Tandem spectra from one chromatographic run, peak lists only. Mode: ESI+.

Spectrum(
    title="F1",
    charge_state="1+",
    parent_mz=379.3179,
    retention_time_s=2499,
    peak_list={97.1309: 254, 109.1349: 556, 111.1422: 429, 123.1448: 820, 125.1204: 215, 137.1231: 500, 138.0641: 280, 151.1557: 1134, 169.1320: 431, 183.1483: 430, 193.2166: 1079, 207.2038: 420, 211.2016: 534, 223.1599: 210, 225.2153: 659, 235.2795: 415, 239.2681: 674, 249.2993: 435, 253.2540: 1394, 263.2636: 430, 265.1915: 230, 267.3104: 1074, 277.3415: 211, 281.3180: 1152, 295.2260: 1367, 305.3567: 603, 323.3711: 801, 333.3951: 1132, 361.4392: 9999, 362.2395: 489, 370.9575: 252}
)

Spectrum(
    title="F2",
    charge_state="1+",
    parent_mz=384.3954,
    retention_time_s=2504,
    peak_list={91.0316: 467, 119.1204: 413, 128.0947: 591, 129.0882: 432, 133.0744: 618, 135.0619: 316, 141.0731: 403, 145.0455: 408, 169.1401: 268, 171.1301: 688, 181.1146: 370, 183.1779: 593, 188.1891: 348, 213.1586: 396, 215.1981: 409, 219.1168: 391, 232.1990: 312, 253.2303: 399, 255.3058: 307, 256.0822: 372, 267.1961: 306, 281.1663: 337, 299.0726: 390, 311.3788: 695, 325.2376: 659, 327.2043: 306, 328.3387: 897, 337.3745: 341, 342.3962: 1171, 349.3901: 2107, 366.4181: 9999, 367.3943: 9311}
)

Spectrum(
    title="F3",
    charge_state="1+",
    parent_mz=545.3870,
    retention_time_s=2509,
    peak_list={165.1439: 399, 173.0259: 375, 209.0917: 553, 220.1461: 586, 293.2239: 416, 321.1741: 477, 353.3638: 369, 372.2263: 683, 403.2701: 550, 405.2969: 491, 417.4589: 668, 420.6723: 767, 433.4552: 742, 447.5227: 513, 460.2188: 969, 461.2024: 1645, 463.2089: 511, 468.6978: 416, 469.5038: 724, 471.3464: 485, 481.9420: 521, 482.5530: 458, 485.3392: 864, 487.4502: 1872, 488.5250: 729, 489.4836: 2163, 496.5901: 351, 498.4907: 746, 500.4728: 731, 509.7834: 1339, 510.6609: 459, 513.5018: 644, 526.8337: 1133, 527.5213: 9999, 528.5038: 2041, 536.1301: 580}
)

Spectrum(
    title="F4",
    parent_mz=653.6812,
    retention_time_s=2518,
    peak_list={326.3316: 5585, 327.3401: 9999, 328.3577: 4941, 595.6318: 428, 597.4244: 268, 635.4974: 551, 636.5531: 299}
)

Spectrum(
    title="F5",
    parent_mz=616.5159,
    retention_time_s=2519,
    peak_list={191.1921: 779, 270.2765: 643, 343.2882: 832, 371.3663: 865, 381.4397: 901, 393.2460: 882, 399.3374: 745, 461.1093: 673, 466.3387: 2229, 476.3218: 2021, 485.6697: 766, 486.5209: 655, 502.1722: 906, 503.4714: 1687, 531.4028: 1286, 534.5153: 912, 538.6882: 1161, 541.5070: 619, 542.3628: 866, 545.7137: 1150, 556.7333: 2600, 558.5302: 9999, 559.6231: 942, 560.5494: 1442, 565.4176: 657, 571.6616: 1987, 574.3843: 1503, 580.6100: 1739, 581.4690: 2746, 585.6942: 712, 587.7129: 2264, 597.6185: 655, 598.6286: 3686, 599.5437: 9501, 606.4678: 2197, 608.0549: 2462}
)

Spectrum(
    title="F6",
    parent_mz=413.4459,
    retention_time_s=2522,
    peak_list={128.9528: 448, 136.1587: 202, 171.0054: 819, 189.0157: 1902, 255.0693: 209, 301.1406: 9999, 302.1441: 1125, 358.0347: 217, 395.3713: 239}
)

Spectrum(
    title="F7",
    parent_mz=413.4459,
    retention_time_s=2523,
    peak_list={128.9322: 680, 148.8938: 853, 157.0517: 566, 165.0371: 486, 189.0513: 1107, 203.1364: 544, 213.1014: 366, 229.2729: 367, 241.0953: 540, 242.1481: 402, 255.2529: 868, 269.3313: 690, 273.1852: 627, 301.2235: 9999, 302.1716: 1463, 303.0433: 367, 312.7316: 877, 324.7033: 568, 325.3233: 718, 335.3726: 475, 338.3787: 491, 339.2998: 764, 353.2856: 1563, 355.2689: 1155, 371.3766: 887, 377.3827: 695, 380.4646: 705, 381.4534: 1117, 382.4619: 617, 383.4374: 547, 385.3683: 1361, 395.3717: 8863, 396.3801: 2158, 397.3663: 759, 404.4327: 1108, 405.3267: 587}
)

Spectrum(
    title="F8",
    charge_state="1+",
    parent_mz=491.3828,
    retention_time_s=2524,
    peak_list={123.0896: 364, 137.1637: 219, 138.0690: 251, 193.1596: 426, 195.1624: 232, 217.1583: 309, 223.1325: 256, 253.2225: 243, 273.2818: 232, 369.3872: 347, 377.3943: 227, 378.3792: 904, 393.3931: 334, 394.4818: 356, 401.4566: 425, 404.4919: 478, 406.8954: 591, 415.3931: 223, 417.4063: 325, 431.3583: 1698, 433.5196: 1647, 434.5207: 1321, 435.3633: 593, 445.7721: 418, 447.5064: 258, 449.4497: 248, 455.4837: 588, 463.7336: 224, 473.4916: 9999, 474.4390: 502, 482.4207: 248, 483.2388: 424}
)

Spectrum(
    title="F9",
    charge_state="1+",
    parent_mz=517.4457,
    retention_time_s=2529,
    peak_list={363.3134: 1739, 405.3267: 9999, 445.4017: 487, 502.4566: 1265}
)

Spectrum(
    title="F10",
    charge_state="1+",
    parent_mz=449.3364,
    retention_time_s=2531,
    peak_list={95.1010: 248, 109.1117: 539, 123.0623: 471, 125.1450: 233, 133.0982: 240, 137.1460: 384, 139.0930: 236, 153.0001: 264, 165.1618: 449, 179.0312: 231, 191.1447: 297, 193.1895: 241, 235.2269: 214, 281.2990: 351, 290.1211: 248, 291.2093: 239, 309.2400: 272, 321.3390: 215, 337.3417: 446, 347.3574: 236, 349.3539: 223, 351.3782: 290, 361.4027: 449, 365.4446: 320, 386.4563: 416, 389.4290: 532, 391.3547: 976, 393.4270: 1581, 403.4299: 575, 404.3514: 225, 405.4968: 489, 407.4659: 585, 418.7276: 265, 431.4590: 9999, 432.6877: 1124, 441.3524: 249}
)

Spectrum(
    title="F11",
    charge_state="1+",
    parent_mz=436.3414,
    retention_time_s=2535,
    peak_list={324.3987: 311, 378.4493: 254, 381.4165: 329, 389.7887: 211, 391.2661: 9999, 418.4487: 1446, 419.4135: 575}
)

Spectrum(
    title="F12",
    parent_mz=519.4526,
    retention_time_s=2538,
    peak_list={363.4265: 466, 364.3997: 1256, 365.3726: 1446, 405.4307: 897, 406.3960: 6811, 407.3861: 9999, 435.4999: 256, 463.3665: 517, 501.5317: 1311, 503.6956: 292, 504.5378: 1698}
)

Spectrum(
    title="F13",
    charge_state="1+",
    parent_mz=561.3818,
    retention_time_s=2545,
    peak_list={163.1257: 338, 187.0801: 572, 209.0778: 327, 237.2866: 472, 259.9321: 355, 290.3329: 319, 325.3690: 322, 339.3167: 1549, 350.3625: 321, 353.4340: 392, 355.3406: 619, 389.4739: 1009, 445.4701: 684, 447.7968: 668, 448.9260: 315, 457.1854: 589, 463.8010: 332, 472.7413: 433, 473.5182: 429, 476.1156: 576, 477.4305: 435, 485.3346: 964, 487.4977: 558, 501.4700: 3303, 503.4794: 2392, 505.5910: 1023, 516.6555: 1240, 517.4139: 535, 518.6113: 583, 525.4877: 700, 527.1565: 446, 529.5413: 956, 531.5170: 1093, 542.5536: 2536, 543.5647: 9999, 544.4368: 1210}
)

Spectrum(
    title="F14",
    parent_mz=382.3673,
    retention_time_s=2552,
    peak_list={124.1657: 375, 137.1637: 355, 177.1442: 548, 183.1719: 578, 200.1416: 269, 209.0616: 274, 212.0643: 330, 217.2243: 274, 225.1955: 254, 234.1057: 329, 245.1461: 372, 246.3125: 286, 270.1198: 301, 283.2408: 547, 296.3241: 212, 297.3155: 266, 298.1899: 429, 304.2984: 473, 305.3246: 394, 310.3338: 483, 322.2965: 1001, 324.2798: 782, 327.0798: 1304, 339.1678: 208, 340.4014: 908, 341.2913: 295, 346.3409: 572, 347.1072: 559, 353.1433: 389, 364.3990: 9999, 365.2574: 2733, 373.8430: 287}
)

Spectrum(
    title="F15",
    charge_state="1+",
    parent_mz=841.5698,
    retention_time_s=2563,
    peak_list={184.1650: 961, 193.0875: 335, 461.2621: 335, 463.3729: 633, 464.3232: 674, 485.2103: 543, 500.6732: 518, 505.4471: 2328, 511.2956: 474, 518.5968: 355, 530.2539: 437, 538.5000: 350, 559.5691: 382, 560.4693: 847, 641.5682: 478, 657.6552: 2917, 672.3942: 323, 673.5651: 617, 680.8318: 312, 688.7228: 361, 702.6155: 842, 707.6071: 381, 714.5056: 707, 742.7277: 1028, 755.7082: 1648, 761.9029: 527, 782.6890: 720, 783.6982: 2451, 784.7842: 934, 785.4924: 391, 798.7159: 996, 806.0234: 331, 806.7035: 934, 808.8396: 3000, 824.7359: 9999, 825.4673: 966}
)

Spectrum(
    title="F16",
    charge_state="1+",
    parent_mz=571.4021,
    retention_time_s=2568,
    peak_list={176.0504: 676, 189.1442: 719, 207.7850: 1432, 217.1442: 485, 260.0896: 559, 284.3418: 752, 289.2502: 606, 309.2694: 1095, 315.1968: 575, 339.1964: 456, 371.2232: 691, 383.2108: 504, 409.4404: 748, 428.3705: 530, 435.4316: 446, 458.5350: 541, 473.7195: 763, 483.4996: 681, 496.5697: 838, 503.6774: 552, 508.7320: 791, 511.3011: 2585, 512.0867: 1141, 513.5579: 2326, 514.4376: 1189, 515.4702: 1471, 526.5576: 730, 528.9753: 466, 533.4088: 583, 535.6165: 1088, 536.5774: 442, 543.1967: 1059, 552.8964: 2325, 553.6467: 9999, 554.4600: 4277, 562.8695: 2990}
)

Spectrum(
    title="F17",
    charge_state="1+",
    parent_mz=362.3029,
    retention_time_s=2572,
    peak_list={101.1210: 377, 107.0918: 996, 109.0826: 1717, 119.0089: 879, 128.9569: 721, 132.0811: 2043, 137.1281: 2131, 150.1221: 1457, 161.1865: 942, 185.0838: 766, 193.0585: 805, 199.2006: 1590, 203.1254: 1148, 204.2556: 1158, 206.2260: 1053, 228.2670: 424, 235.2577: 1602, 245.2849: 1503, 250.1610: 1318, 251.1690: 3228, 251.8506: 993, 263.1620: 1215, 270.2146: 2332, 281.1373: 1814, 288.3420: 2581, 288.9699: 1188, 293.9825: 748, 299.3179: 1765, 306.2947: 1023, 307.2035: 4780, 317.2802: 1427, 320.2863: 616, 326.0262: 1837, 343.3575: 979, 344.3894: 4661, 345.3981: 9999}
)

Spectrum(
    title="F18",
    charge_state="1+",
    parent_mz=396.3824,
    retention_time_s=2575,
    peak_list={111.0505: 763, 128.9765: 1422, 268.2905: 6249, 284.3288: 437, 338.3734: 2041, 378.4288: 9999, 379.4093: 2346}
)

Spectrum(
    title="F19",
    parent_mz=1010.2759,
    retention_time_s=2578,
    peak_list={261.2456: 290, 340.0285: 1456, 562.1823: 207, 608.3818: 494, 636.3451: 9999, 654.2031: 8827, 656.5296: 375, 675.7082: 262, 843.2721: 207, 847.8215: 238, 865.5207: 281, 890.7793: 456, 925.4442: 521, 992.5295: 280, 993.4002: 787}
)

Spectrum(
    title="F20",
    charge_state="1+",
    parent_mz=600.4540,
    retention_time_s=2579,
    peak_list={243.2337: 469, 251.9416: 551, 284.2653: 792, 288.0872: 491, 305.2544: 500, 312.3269: 426, 314.1117: 868, 339.4070: 2622, 340.3611: 3430, 415.2607: 720, 443.5291: 461, 455.3688: 1022, 482.5733: 482, 483.9648: 458, 488.5811: 464, 496.3365: 497, 513.1849: 984, 514.0664: 542, 515.3068: 849, 523.9493: 555, 537.4616: 1115, 540.2815: 1045, 542.3940: 707, 544.3500: 831, 545.4528: 972, 554.4671: 587, 555.5634: 431, 557.5615: 619, 558.4491: 543, 564.5855: 556, 565.6078: 703, 570.5865: 490, 578.9079: 624, 582.6026: 4411, 583.4807: 9999, 591.7457: 1977}
)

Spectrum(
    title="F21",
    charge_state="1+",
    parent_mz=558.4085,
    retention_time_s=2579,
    peak_list={93.0124: 209, 183.8519: 208, 228.9323: 215, 389.1845: 326, 390.1882: 427, 445.2492: 1509, 446.2527: 4694, 457.2855: 9999, 488.7608: 210, 502.3153: 2524, 513.3488: 8744, 527.7281: 220, 540.0683: 213}
)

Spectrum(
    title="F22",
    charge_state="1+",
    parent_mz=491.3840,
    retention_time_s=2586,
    peak_list={109.0451: 579, 123.0350: 481, 138.0759: 543, 151.1113: 273, 165.0622: 268, 177.1287: 272, 178.0715: 297, 179.0899: 698, 193.1927: 342, 197.1155: 371, 205.2236: 255, 207.1461: 233, 318.2694: 371, 347.3932: 299, 349.1038: 327, 357.3453: 551, 358.3813: 240, 377.3915: 444, 391.4830: 234, 393.3908: 245, 407.4487: 612, 415.4820: 256, 430.8461: 316, 431.4649: 1684, 432.4541: 329, 433.4938: 1787, 434.6637: 925, 435.4899: 271, 443.4734: 490, 446.3662: 752, 455.4321: 554, 459.4126: 554, 463.5485: 322, 473.4648: 9999, 474.4937: 1467, 483.0064: 727}
)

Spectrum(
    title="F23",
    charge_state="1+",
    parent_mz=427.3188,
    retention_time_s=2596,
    peak_list={128.9855: 755, 143.0956: 1537, 149.0651: 501, 185.1444: 1299, 189.1061: 1184, 203.1688: 523, 209.1207: 374, 215.1306: 453, 217.0972: 9999, 269.1288: 6740, 273.1865: 283, 287.1478: 1936, 297.2598: 473, 299.2249: 408, 301.2753: 363, 307.2498: 8908, 307.9991: 657, 315.3144: 2324, 339.2895: 617, 343.3272: 304, 353.3698: 961, 357.3808: 381, 367.0157: 298, 367.8319: 350, 369.3989: 489, 371.3753: 1088, 381.4153: 495, 382.2726: 493, 383.6727: 310, 391.4555: 564, 393.3447: 281, 399.4400: 462, 408.6667: 764, 409.4854: 4664, 410.4223: 840, 419.0173: 562}
)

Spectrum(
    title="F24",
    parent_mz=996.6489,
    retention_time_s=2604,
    peak_list={339.3039: 493, 364.0916: 352, 474.2770: 815, 510.7233: 743, 622.4163: 388, 685.3573: 1151, 690.4017: 578, 728.5571: 752, 799.5591: 737, 816.8060: 1220, 834.4378: 2939, 841.8842: 1277, 853.6246: 886, 856.6671: 1672, 866.7508: 470, 876.8570: 1476, 879.8943: 260, 880.7887: 478, 895.6661: 302, 901.6628: 635, 909.3336: 1597, 911.7928: 1416, 921.5330: 745, 922.6444: 1410, 933.6423: 715, 936.7850: 333, 938.6001: 1590, 960.9370: 377, 966.3717: 1645, 970.1717: 251, 974.4641: 716, 978.1954: 265, 978.9069: 9999, 979.9965: 1999}
)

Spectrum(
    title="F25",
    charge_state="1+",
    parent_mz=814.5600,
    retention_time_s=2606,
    peak_list={183.9547: 1944, 184.9721: 266, 437.2894: 218, 629.6108: 3457, 634.6029: 515, 727.3019: 513, 728.7871: 201, 729.8256: 459, 754.6092: 309, 755.5190: 892, 756.5527: 395, 757.7229: 205, 770.4000: 213, 778.6631: 1036, 779.6089: 214, 780.6556: 3867, 796.6209: 9999, 797.8937: 365}
)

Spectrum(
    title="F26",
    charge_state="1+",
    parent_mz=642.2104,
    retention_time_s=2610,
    peak_list={191.1292: 509, 203.0233: 539, 216.1273: 595, 223.0042: 1236, 260.0971: 734, 330.1082: 561, 355.1824: 4240, 371.1170: 6508, 403.3621: 647, 423.3936: 615, 426.5099: 454, 445.1700: 4877, 453.5011: 510, 466.8650: 571, 485.4314: 687, 508.0765: 1066, 522.3270: 706, 526.4159: 511, 547.4432: 452, 552.3981: 979, 557.3525: 1183, 560.8754: 1198, 562.8703: 918, 567.4281: 424, 568.5393: 604, 578.9651: 465, 579.7380: 504, 582.7883: 853, 591.9359: 1977, 593.2294: 9999, 597.8141: 3283, 605.8029: 520, 606.6299: 1154, 623.5472: 590, 624.5374: 5004, 625.5768: 1511}
)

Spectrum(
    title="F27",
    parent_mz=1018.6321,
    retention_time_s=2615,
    peak_list={509.2823: 451, 856.7185: 9999, 857.7743: 4062, 858.5859: 365, 1000.5659: 418}
)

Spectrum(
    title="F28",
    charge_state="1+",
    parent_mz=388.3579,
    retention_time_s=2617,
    peak_list={81.0856: 231, 122.1045: 304, 131.0773: 204, 145.1012: 377, 153.0926: 219, 177.1957: 1179, 189.1283: 354, 201.2289: 560, 202.2079: 214, 217.2724: 478, 234.2524: 481, 258.2726: 276, 268.2306: 234, 287.2821: 242, 289.3442: 250, 301.1883: 425, 304.1407: 411, 306.3415: 209, 329.1833: 342, 331.2074: 350, 332.1953: 425, 333.3268: 273, 344.2110: 417, 346.2840: 247, 351.2581: 244, 353.3873: 220, 355.2837: 217, 370.4557: 2084, 371.4177: 9999, 379.9675: 230}
)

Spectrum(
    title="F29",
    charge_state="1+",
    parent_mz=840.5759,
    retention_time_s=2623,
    peak_list={184.0001: 496, 199.2496: 259, 266.8430: 793, 283.2020: 235, 325.2651: 275, 341.3972: 261, 443.5048: 262, 463.2673: 3772, 466.3643: 312, 475.3293: 322, 485.3920: 2907, 496.2733: 409, 620.5116: 424, 622.5531: 261, 625.6798: 685, 626.5590: 402, 655.8038: 6108, 660.4017: 669, 696.6188: 402, 700.4714: 872, 714.6565: 397, 727.4050: 701, 728.6779: 424, 742.7500: 314, 753.6442: 854, 755.6708: 1826, 763.4380: 316, 766.6279: 834, 781.7181: 3884, 782.7370: 1313, 785.6804: 404, 804.7568: 1761, 806.8236: 3537, 808.7487: 448, 822.7173: 9999, 823.6707: 811}
)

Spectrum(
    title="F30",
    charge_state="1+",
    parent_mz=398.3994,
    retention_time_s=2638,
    peak_list={199.0870: 430, 254.9944: 337, 268.3022: 222, 299.2557: 1842, 323.3698: 275, 342.3368: 306, 363.3849: 259, 368.4229: 820, 380.4126: 9999, 381.3459: 2724}
)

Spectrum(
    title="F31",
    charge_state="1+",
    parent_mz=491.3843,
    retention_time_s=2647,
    peak_list={122.9470: 334, 168.0422: 342, 235.2255: 336, 245.2793: 273, 263.3216: 350, 268.2566: 273, 269.2311: 449, 271.1358: 282, 279.1848: 463, 308.2627: 262, 319.3744: 630, 323.3895: 371, 359.3831: 241, 361.3790: 260, 367.3954: 303, 379.3515: 331, 391.7876: 298, 401.4937: 369, 403.2557: 582, 407.2973: 459, 431.5160: 2435, 432.4058: 499, 433.4824: 1105, 434.6526: 1251, 436.4323: 307, 441.3033: 239, 444.6601: 553, 445.4352: 596, 446.4453: 1411, 447.3967: 370, 455.5087: 630, 459.3371: 922, 463.5164: 562, 473.4361: 9999, 474.5203: 2064, 483.0136: 246}
)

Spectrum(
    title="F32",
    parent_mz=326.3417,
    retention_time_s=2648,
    peak_list={113.1092: 424, 121.0823: 448, 122.8789: 398, 128.9342: 305, 154.1900: 305, 169.2141: 914, 174.9373: 500, 183.1797: 532, 183.9726: 807, 193.0258: 381, 197.0619: 651, 207.2328: 710, 215.1427: 424, 216.2160: 735, 224.2084: 507, 237.1943: 598, 238.2155: 453, 240.9863: 804, 245.2467: 422, 246.2195: 543, 249.2460: 525, 251.1003: 9999, 257.2921: 544, 263.2693: 296, 266.1317: 1650, 267.3038: 2092, 268.0983: 684, 269.2050: 1148, 280.3266: 464, 281.0513: 657, 284.3032: 2041, 290.3638: 855, 291.3328: 641, 308.3817: 6049, 309.3242: 3859, 310.0924: 305}
)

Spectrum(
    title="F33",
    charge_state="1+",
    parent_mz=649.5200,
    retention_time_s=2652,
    peak_list={145.0927: 871, 155.1054: 779, 161.0669: 792, 171.1253: 2473, 181.1365: 790, 183.2164: 839, 185.1949: 1639, 187.1158: 1045, 194.9636: 1028, 199.2091: 851, 209.2202: 1416, 211.2255: 1876, 213.1954: 947, 223.2195: 870, 239.1866: 770, 247.2100: 879, 265.2932: 2558, 269.3232: 812, 279.2139: 834, 297.2826: 781, 307.3068: 901, 339.3881: 9999, 363.3877: 1811, 367.4071: 1578, 447.4814: 889, 517.5268: 1077, 537.4783: 1531, 587.9487: 1193, 591.6359: 1733, 593.4254: 7695, 604.6323: 784, 607.4482: 1080, 618.8384: 1257, 631.6786: 5082, 632.5943: 3066, 633.5477: 775}
)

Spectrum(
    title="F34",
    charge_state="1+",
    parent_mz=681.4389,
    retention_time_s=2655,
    peak_list={181.1899: 988, 184.1306: 977, 271.1964: 1331, 326.1408: 1070, 379.7819: 768, 421.5044: 835, 488.0164: 830, 509.6830: 843, 519.4943: 1035, 521.7059: 771, 531.8379: 932, 550.6886: 1446, 551.9937: 1717, 554.3032: 880, 557.6039: 1408, 558.7712: 1862, 561.6089: 759, 569.7855: 940, 586.4664: 1101, 596.4249: 1033, 607.5543: 3452, 611.4990: 2303, 617.6413: 977, 619.0211: 1083, 621.3264: 3395, 622.6013: 1652, 623.5968: 2415, 625.5728: 1100, 633.8581: 1035, 636.9130: 1059, 649.3557: 930, 663.0187: 4170, 663.6831: 9999, 664.6414: 3417, 671.9582: 1438, 673.5471: 3069}
)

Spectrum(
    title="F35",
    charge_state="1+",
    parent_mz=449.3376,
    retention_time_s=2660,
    peak_list={95.0670: 204, 97.0066: 230, 109.0649: 484, 123.0616: 897, 151.0311: 568, 155.1889: 267, 165.1823: 360, 167.1031: 304, 197.1389: 231, 209.1214: 220, 233.2085: 324, 247.2838: 218, 253.1899: 261, 289.2228: 203, 291.3141: 259, 325.3078: 213, 347.6824: 222, 351.3585: 269, 357.2922: 268, 361.0316: 215, 373.3983: 214, 375.3292: 303, 376.2986: 351, 383.2779: 299, 389.3305: 937, 393.2707: 844, 403.4622: 207, 405.4825: 285, 408.3264: 374, 413.4425: 526, 431.4043: 9999, 432.3335: 1402, 433.1658: 559}
)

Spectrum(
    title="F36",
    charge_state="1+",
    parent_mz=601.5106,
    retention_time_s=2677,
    peak_list={187.1415: 222, 203.1747: 297, 204.2158: 283, 271.3190: 482, 313.3132: 4033, 314.3868: 9999, 315.3777: 5820, 339.3979: 215, 367.3863: 264, 543.5023: 312, 545.5248: 274, 557.6646: 231, 575.0386: 274, 583.5710: 2170, 584.5520: 922, 593.0084: 343}
)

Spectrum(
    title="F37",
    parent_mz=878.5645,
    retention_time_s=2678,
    peak_list={286.9307: 9999, 287.9691: 576, 573.6224: 1089, 599.3356: 302, 637.6428: 532, 719.6937: 209, 750.3492: 232, 791.5378: 281, 832.7279: 201, 860.7980: 472, 861.6829: 559, 870.1589: 303}
)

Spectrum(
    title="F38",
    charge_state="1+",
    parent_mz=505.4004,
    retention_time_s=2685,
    peak_list={106.0516: 6624, 109.1003: 9107, 119.9699: 6436, 123.1168: 7260, 130.1584: 8439, 134.1465: 5028, 141.1674: 4977, 193.0834: 9311, 315.0700: 4824, 354.7777: 5767, 397.2663: 5140, 454.7811: 5958, 471.0784: 5222, 487.4578: 9999}
)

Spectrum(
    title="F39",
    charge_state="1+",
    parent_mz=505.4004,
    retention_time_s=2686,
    peak_list={121.1329: 223, 151.1194: 251, 167.0872: 239, 193.0687: 483, 203.0926: 260, 208.1022: 278, 235.1794: 261, 281.1158: 311, 289.1714: 268, 290.2748: 236, 298.3642: 262, 307.2783: 318, 319.3178: 346, 361.2970: 423, 365.3402: 300, 375.4592: 274, 391.4450: 236, 409.3910: 250, 415.2749: 274, 418.3275: 261, 419.3687: 410, 421.4816: 388, 431.4008: 635, 435.2246: 527, 444.5423: 230, 445.3412: 1119, 447.4308: 1458, 449.3582: 586, 459.9492: 564, 463.3888: 341, 469.4884: 373, 487.4177: 9999, 488.4321: 1779, 489.1160: 551, 496.6863: 513, 497.4809: 788}
)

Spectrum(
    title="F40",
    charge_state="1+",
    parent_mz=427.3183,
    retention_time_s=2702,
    peak_list={111.0005: 791, 128.9281: 1988, 185.1205: 1350, 203.1365: 1166, 217.1081: 1773, 221.2097: 544, 231.2267: 535, 233.1605: 383, 237.0060: 514, 259.2461: 1245, 267.2584: 351, 268.2755: 916, 269.2497: 9999, 271.2956: 761, 273.2778: 389, 279.2514: 518, 283.2512: 517, 287.1840: 2671, 295.2938: 735, 312.2694: 572, 314.2659: 531, 315.3094: 2885, 323.3378: 538, 324.2237: 591, 329.3349: 700, 353.3071: 441, 367.4204: 727, 368.3732: 671, 369.3317: 857, 371.3637: 3086, 385.3897: 625, 391.3657: 866, 398.1477: 412, 409.4341: 9319, 410.4760: 1797, 420.9727: 486}
)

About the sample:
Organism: Homo sapiens
Mass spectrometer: LTQ Orbitrap Velos
Study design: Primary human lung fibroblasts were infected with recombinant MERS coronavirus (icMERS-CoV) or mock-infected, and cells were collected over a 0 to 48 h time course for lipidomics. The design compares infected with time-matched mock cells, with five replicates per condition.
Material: primary lung fibroblasts
Method: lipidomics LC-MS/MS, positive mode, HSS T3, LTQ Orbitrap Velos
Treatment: icMERS-CoV infection
Time: 0 h
Dataset: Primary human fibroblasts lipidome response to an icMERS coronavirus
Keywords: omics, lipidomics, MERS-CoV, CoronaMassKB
